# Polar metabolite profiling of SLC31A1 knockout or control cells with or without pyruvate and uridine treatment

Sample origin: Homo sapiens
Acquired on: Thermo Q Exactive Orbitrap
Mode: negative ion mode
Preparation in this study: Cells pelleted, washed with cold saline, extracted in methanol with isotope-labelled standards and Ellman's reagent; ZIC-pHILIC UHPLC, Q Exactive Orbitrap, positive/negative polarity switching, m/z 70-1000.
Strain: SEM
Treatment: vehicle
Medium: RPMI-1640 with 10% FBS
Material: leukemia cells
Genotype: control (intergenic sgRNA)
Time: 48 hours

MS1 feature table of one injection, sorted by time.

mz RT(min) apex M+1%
72.993 8.92 4.7e5 -
339.960 8.92 4.4e5 -
333.069 8.92 3.4e5 -
544.070 8.92 2.9e5 9
678.140 8.92 2.6e5 -
263.041 8.92 2.6e5 -
271.046 8.92 2.6e5 -
375.003 8.94 6.0e5 41
131.035 8.94 1.2e6 -
211.002 8.94 9.4e5 -
253.002 8.94 6.3e5 -
234.992 8.94 4.4e5 -
335.043 8.94 3.1e5 -
363.037 8.94 2.6e5 -
201.021 8.97 4.7e5 -
350.049 8.97 2.9e5 -
437.021 8.97 2.4e5 -
838.142 8.99 1.1e6 -
410.103 8.99 9.5e5 25
507.080 8.99 4.8e5 50
128.007 8.99 3.8e5 -
549.058 8.99 3.6e5 -
130.015 8.99 3.2e5 -
243.051 8.99 2.5e5 -
506.085 8.99 2.1e5 -
516.104 8.99 1.9e5 -
423.079 9.01 4.9e5 -
80.965 9.02 9.1e5 -
662.104 9.02 5.5e5 41
127.051 9.02 5.3e5 -
540.053 9.02 4.0e5 8
226.018 9.02 3.0e5 -
275.013 9.02 1.9e5 -
322.078 9.02 1.9e5 -
481.083 9.02 1.8e5 -
389.035 9.02 1.7e5 -
351.093 9.04 3.5e5 -
839.143 9.04 3.2e5 -
336.066 9.04 2.0e5 -
550.062 9.04 1.6e5 -
113.036 9.06 5.5e5 -
261.073 9.06 4.4e5 4
337.078 9.06 3.0e5 -
371.084 9.06 2.7e5 -
166.044 9.06 2.6e5 -
429.048 9.06 2.5e5 -
137.036 9.06 2.2e5 -
276.044 9.06 2.1e5 -
496.094 9.06 1.7e5 -
406.009 9.09 1.4e6 17
182.010 9.09 1.1e6 -
379.089 9.09 6.1e5 -
169.015 9.09 5.2e5 -
161.046 9.09 4.1e5 -
425.094 9.09 4.0e5 -
379.069 9.09 3.3e5 -
114.020 9.09 3.0e5 -
279.061 9.09 2.8e5 -
395.084 9.09 2.5e5 11
291.072 9.09 2.1e5 -
265.020 9.09 1.8e5 -
398.003 9.09 1.7e5 -
325.067 9.09 1.4e5 -
155.000 9.11 1.1e6 -
345.058 9.11 1.0e6 -
229.977 9.11 8.2e5 -
86.001 9.11 6.6e5 -
213.982 9.11 5.2e5 -
291.036 9.11 5.2e5 6
369.057 9.11 4.7e5 -
441.089 9.11 4.6e5 -
327.048 9.11 3.8e5 7
255.062 9.11 2.9e5 -
248.050 9.11 2.7e5 -
381.068 9.11 2.1e5 -
322.079 9.11 1.4e5 -
445.079 9.11 1.3e5 -
573.032 9.13 9.0e5 24
309.019 9.13 7.0e5 9
462.078 9.13 2.1e5 -
468.100 9.13 1.6e5 -
575.109 9.13 7.9e4 -
490.074 9.13 7.2e4 -
257.981 9.14 1.0e6 13
396.999 9.14 7.4e5 -
335.043 9.14 7.0e5 -
188.056 9.14 6.9e5 -
570.999 9.14 5.9e5 41
347.043 9.14 5.4e5 -
135.056 9.14 4.2e5 -
165.067 9.14 3.6e5 -
319.048 9.14 3.6e5 -
139.004 9.14 3.3e5 -
460.079 9.14 3.1e5 -
363.038 9.14 3.0e5 -
381.049 9.14 2.8e5 -
175.059 9.14 2.6e5 -
334.048 9.14 2.4e5 -
362.994 9.14 2.3e5 -
233.030 9.14 1.7e5 -
350.063 9.14 1.6e5 -
353.010 9.14 1.5e5 -
256.236 9.14 1.5e5 -
329.051 9.14 1.3e5 -
276.988 9.14 1.3e5 -
378.074 9.14 1.2e5 -
469.083 9.14 1.1e5 -
318.051 9.14 1.0e5 -
308.981 9.14 1.0e5 -
551.068 9.14 8.9e4 -
682.133 9.16 1.1e5 -
393.049 9.16 1.0e6 27
374.042 9.16 9.5e5 -
219.051 9.16 5.7e5 -
287.041 9.16 5.3e5 -
392.052 9.16 3.6e5 -
178.992 9.16 3.5e5 -
301.057 9.16 2.9e5 -
211.025 9.16 2.5e5 -
125.024 9.16 2.3e5 -
266.060 9.16 2.3e5 -
88.040 9.16 2.3e5 -
177.004 9.16 2.1e5 -
317.033 9.16 2.1e5 -
505.063 9.16 1.8e5 -
593.119 9.16 1.6e5 -
294.055 9.16 1.5e5 -
286.920 9.16 1.4e5 -
433.062 9.16 1.3e5 -
327.034 9.16 1.2e5 -
522.014 9.16 1.2e5 -
380.093 9.16 1.2e5 -
424.083 9.16 1.2e5 -
319.067 9.16 1.0e5 -
479.085 9.16 1.0e5 -
461.075 9.19 1.1e6 -
175.090 9.19 6.5e5 -
292.068 9.19 5.8e5 -
121.030 9.19 5.1e5 -
170.010 9.19 3.8e5 -
259.046 9.19 3.4e5 -
395.064 9.19 3.2e5 -
377.073 9.19 2.5e5 -
321.083 9.19 2.3e5 -
365.055 9.19 2.1e5 -
265.020 9.19 1.8e5 -
262.018 9.19 1.7e5 -
451.072 9.19 1.4e5 -
273.074 9.19 1.2e5 -
408.116 9.19 1.2e5 -
257.078 9.19 1.1e5 -
243.015 9.19 1.1e5 -
463.081 9.19 1.0e5 -
80.965 9.21 1.1e6 -
386.066 9.21 5.3e5 -
76.970 9.21 4.9e5 -
197.007 9.21 4.8e5 -
221.030 9.21 4.1e5 -
139.023 9.21 3.8e5 -
337.042 9.21 3.8e5 25
279.939 9.21 3.0e5 -
283.265 9.21 2.7e5 -
223.046 9.21 2.6e5 -
331.032 9.21 2.5e5 -
130.015 9.21 2.5e5 -
133.014 9.21 2.3e5 -
281.052 9.21 1.8e5 -
408.060 9.21 1.7e5 -
463.110 9.21 1.6e5 -
337.090 9.21 1.5e5 -
149.046 9.21 1.5e5 -
515.089 9.21 1.3e5 -
285.026 9.21 1.1e5 -
442.093 9.21 9.9e4 -
557.139 9.21 8.1e4 -
254.991 9.23 4.0e5 5
315.014 9.23 1.0e5 -
278.947 9.24 3.2e5 -
93.035 9.24 2.2e5 -
309.082 9.24 1.6e5 -
389.035 9.24 1.6e5 -
394.066 9.24 1.4e5 -
365.073 9.24 1.0e5 -
293.071 9.24 1.0e5 -
381.105 9.26 1.3e5 -
145.051 9.26 1.6e5 -
262.056 9.26 1.5e5 -
246.023 9.26 1.4e5 -
537.110 9.26 1.3e5 -
381.025 9.26 9.6e4 -
263.089 9.26 9.6e4 -
278.002 9.26 8.7e4 -
301.043 9.26 8.5e4 -
362.046 9.26 7.9e4 -
445.099 9.26 7.8e4 -
426.098 9.26 7.3e4 -
361.023 9.29 4.6e5 5
251.041 9.29 4.3e5 -
165.020 9.29 3.7e5 -
489.069 9.29 3.4e5 -
319.079 9.29 3.0e5 -
467.106 9.29 2.2e5 -
153.030 9.29 1.9e5 -
523.074 9.29 1.9e5 -
387.068 9.29 1.5e5 -
236.998 9.29 1.2e5 -
410.028 9.29 1.2e5 -
450.094 9.29 1.1e5 -
382.985 9.29 1.1e5 -
448.079 9.29 9.8e4 -
500.099 9.29 9.3e4 -
466.091 9.29 7.7e4 -
303.054 9.29 7.4e4 -
260.992 9.29 7.3e4 -
232.046 9.31 9.5e4 -
218.031 9.31 7.5e5 -
293.052 9.31 5.5e5 -
295.068 9.31 4.0e5 -
199.025 9.31 3.0e5 -
278.999 9.31 2.4e5 -
153.019 9.31 2.2e5 -
265.020 9.31 2.1e5 -
189.041 9.31 2.0e5 -
345.083 9.31 1.8e5 -
499.095 9.31 1.4e5 -
382.965 9.31 1.2e5 -
319.068 9.31 1.2e5 -
488.073 9.31 1.1e5 -
317.052 9.31 1.0e5 -
243.051 9.31 9.5e4 -
471.102 9.31 8.3e4 -
393.094 9.31 7.6e4 -
290.052 9.31 7.2e4 -
426.956 9.34 1.3e6 15
175.051 9.34 4.7e5 -
309.047 9.34 3.6e5 -
122.025 9.34 3.4e5 -
175.003 9.34 3.4e5 -
127.999 9.34 3.4e5 -
405.068 9.34 3.1e5 29
363.058 9.34 2.7e5 -
381.982 9.34 2.2e5 -
349.042 9.34 2.2e5 -
142.015 9.34 2.2e5 -
159.030 9.34 2.0e5 -
322.079 9.34 2.0e5 -
199.990 9.34 1.8e5 -
279.072 9.34 1.5e5 -
497.077 9.34 1.4e5 -
411.078 9.34 1.4e5 -
360.026 9.34 1.3e5 -
571.055 9.34 1.1e5 -
417.067 9.34 9.9e4 -
493.063 9.34 9.4e4 -
116.983 9.34 9.1e4 -
288.918 9.34 8.5e4 -
396.066 9.34 7.9e4 -
74.025 9.36 7.9e5 -
148.994 9.36 2.5e5 -
171.030 9.36 2.4e5 -
137.024 9.36 2.0e5 -
96.009 9.36 1.7e5 -
108.043 9.36 1.7e5 -
175.966 9.36 1.4e5 -
273.092 9.36 8.7e4 -
310.079 9.36 8.4e4 -
227.961 9.38 2.0e5 -
102.056 9.39 1.3e6 -
104.035 9.39 6.0e5 -
168.028 9.39 4.3e5 -
187.025 9.39 3.3e5 -
344.061 9.39 3.0e5 -
147.043 9.39 2.8e5 -
136.040 9.39 2.6e5 -
336.066 9.39 2.5e5 -
273.025 9.39 2.3e5 -
451.090 9.39 1.7e5 -
428.952 9.39 1.3e5 -
315.082 9.39 1.2e5 -
134.049 9.39 1.1e5 -
140.035 9.39 1.1e5 -
355.052 9.39 1.0e5 -
365.074 9.39 9.9e4 -
230.987 9.39 9.7e4 -
409.010 9.39 9.6e4 -
427.110 9.39 8.6e4 -
313.078 9.39 7.7e4 -
175.088 9.41 1.0e6 -
152.060 9.41 7.9e5 -
390.081 9.41 3.7e5 -
100.040 9.41 3.1e5 -
203.020 9.41 2.3e5 -
185.969 9.41 1.4e5 -
226.036 9.41 9.8e4 -
236.998 9.41 9.8e4 -
350.976 9.41 8.5e4 -
369.004 9.41 8.2e4 -
423.115 9.41 7.2e4 -
570.999 9.43 2.4e5 -
535.027 9.43 1.9e5 16
259.985 9.43 1.0e5 -
174.960 9.43 4.4e5 -
141.019 9.43 3.2e5 -
98.025 9.43 2.8e5 -
229.036 9.43 2.6e5 -
183.030 9.43 2.5e5 -
477.069 9.43 2.5e5 -
111.020 9.43 2.0e5 -
114.020 9.43 1.9e5 -
350.074 9.43 1.8e5 -
146.025 9.43 1.4e5 -
123.056 9.43 1.4e5 -
308.981 9.43 1.2e5 -
345.047 9.43 1.2e5 -
294.084 9.43 1.1e5 -
370.060 9.43 8.6e4 -
143.035 9.43 8.4e4 -
273.006 9.43 7.7e4 -
534.123 9.46 8.3e5 23
893.226 9.46 1.6e5 -
128.007 9.46 1.5e5 -
145.051 9.46 1.5e5 -
118.030 9.46 1.4e5 -
276.988 9.46 8.2e4 -
341.976 9.46 7.2e4 -
112.988 9.48 8.1e5 -
130.051 9.48 4.9e5 -
401.016 9.48 2.8e5 9
96.009 9.48 2.2e5 -
366.971 9.48 1.1e5 -
112.040 9.48 8.2e4 -
241.035 9.48 7.8e4 -
175.085 9.51 4.6e5 -
358.091 9.51 3.3e5 23
154.028 9.51 3.2e5 -
201.041 9.51 3.1e5 -
329.113 9.51 3.0e5 -
205.036 9.51 2.8e5 -
197.977 9.51 2.1e5 -
220.033 9.51 2.0e5 -
248.973 9.51 2.0e5 -
197.996 9.51 1.9e5 -
200.998 9.51 1.8e5 -
717.194 9.51 1.3e5 -
505.144 9.51 1.3e5 -
293.176 9.51 1.1e5 -
149.034 9.51 9.9e4 -
365.995 9.51 8.9e4 -
199.171 9.51 8.2e4 -
397.099 9.51 7.2e4 -
550.118 9.53 6.5e5 28
427.126 9.53 1.1e5 -
78.959 9.53 1.2e6 -
122.985 9.53 5.6e5 -
218.036 9.53 5.6e5 -
225.065 9.53 2.8e5 -
153.990 9.53 2.2e5 -
118.051 9.53 2.1e5 -
193.008 9.53 2.1e5 -
283.067 9.53 1.5e5 -
175.005 9.53 1.4e5 -
135.986 9.53 1.2e5 -
129.056 9.53 1.2e5 -
338.074 9.53 1.1e5 -
242.176 9.53 9.8e4 -
223.046 9.53 9.2e4 -
257.982 9.55 6.1e5 -
259.986 9.55 1.4e5 -
137.041 9.56 6.5e5 -
251.024 9.56 4.9e5 -
152.012 9.56 4.5e5 -
242.080 9.56 3.3e5 -
280.036 9.56 3.2e5 -
393.068 9.56 2.5e5 -
95.962 9.56 2.5e5 -
228.064 9.56 2.0e5 -
733.187 9.56 1.6e5 -
167.035 9.56 1.5e5 -
131.083 9.56 1.2e5 -
286.050 9.56 8.1e4 -
375.057 9.56 7.9e4 -
231.015 9.56 7.9e4 -
172.958 9.56 7.5e4 -
686.126 9.58 8.8e5 31
374.086 9.58 6.9e5 16
153.991 9.58 2.1e5 -
300.050 9.58 2.0e5 -
226.083 9.58 1.6e5 -
213.002 9.58 1.5e5 -
862.159 9.58 1.3e5 -
689.129 9.58 1.2e5 35
197.057 9.58 1.1e5 -
297.083 9.58 1.0e5 -
413.065 9.58 1.0e5 -
156.996 9.58 9.8e4 -
387.068 9.58 9.2e4 -
290.991 9.58 8.9e4 -
181.014 9.58 8.8e4 -
284.268 9.58 7.5e4 -
433.083 9.60 1.8e5 -
